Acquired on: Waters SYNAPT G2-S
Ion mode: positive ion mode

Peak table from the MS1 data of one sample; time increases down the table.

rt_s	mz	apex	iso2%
569	136.021	1.5e2	-
570	206.903	2.3e2	-
570	306.884	2.0e2	-
570	248.878	1.8e2	-
570	192.979	1.5e2	-
570	176.984	1.4e2	-
570	364.852	1.3e2	-
570	147.117	1.1e2	-
570	373.096	1.0e2	-
570	193.123	1.0e2	-
570	191.107	1.0e2	-
570	200.200	8.5e1	-
571	144.867	3.2e2	-
571	294.881	2.2e2	-
571	161.870	1.7e2	-
572	139.963	3.4e2	-
572	200.950	2.8e2	-
572	246.900	2.3e2	-
572	222.899	2.2e2	-
572	174.900	2.1e2	-
572	250.894	1.8e2	-
572	380.794	1.6e2	-
573	131.086	2.9e2	-
573	202.078	1.5e2	-
573	269.226	1.2e2	-
575	271.240	2.0e2	-
575	163.111	1.6e2	-
575	392.287	1.0e2	-
576	144.958	1.6e2	-
576	184.863	1.3e2	-
576	282.218	1.2e2	-
576	192.422	1.1e2	-
577	258.882	3.0e2	-
577	192.941	2.7e2	-
577	194.924	2.6e2	-
577	134.942	2.5e2	-
577	220.935	2.3e2	-
577	132.903	2.0e2	-
577	204.887	1.9e2	-
577	150.112	1.7e2	-
577	220.905	1.3e2	-
577	212.938	9.5e1	-
578	214.892	2.0e2	-
578	114.948	1.7e2	-
579	186.185	1.4e2	-
579	279.159	1.3e2	-
579	128.061	1.2e2	-
579	220.060	1.2e2	-
579	300.297	9.7e1	-
579	134.066	9.7e1	-
580	221.153	1.4e2	-
580	283.241	1.4e2	-
580	201.163	1.3e2	-
582	203.904	4.3e2	-
582	275.888	4.2e2	-
582	144.867	3.8e2	-
582	134.974	2.7e2	-
582	150.969	2.3e2	-
582	201.908	2.0e2	-
582	266.872	2.0e2	-
582	174.971	1.0e2	-
584	104.963	2.8e2	-
584	116.965	2.7e2	-
584	102.948	1.6e2	-
584	258.250	1.2e2	-
584	305.873	1.2e2	-
584	185.132	9.4e1	-
585	372.100	1.4e2	-
585	273.256	1.2e2	-
585	253.145	1.0e2	-
585	173.154	8.9e1	-
586	178.131	3.8e2	-
586	225.042	2.8e2	-
586	132.045	1.3e2	-
586	357.066	1.2e2	-
587	206.906	1.6e2	-
587	203.180	1.4e2	-
587	130.943	1.4e2	-
587	173.096	9.2e1	-
587	113.132	8.7e1	-
588	188.924	4.0e2	-
588	202.895	3.9e2	-
588	144.867	3.6e2	-
588	209.164	3.2e2	-
588	276.893	2.6e2	-
588	194.925	2.4e2	-
588	248.877	2.1e2	-
588	220.934	1.9e2	-
588	260.877	1.4e2	-
588	252.871	1.4e2	-
588	160.975	1.1e2	-
589	224.128	3.2e2	-
589	262.893	2.8e2	-
589	174.950	2.3e2	-
589	317.048	2.0e2	-
589	166.945	1.9e2	-
589	204.946	1.7e2	-
589	195.874	1.7e2	-
589	229.860	1.5e2	-
589	137.965	1.5e2	-
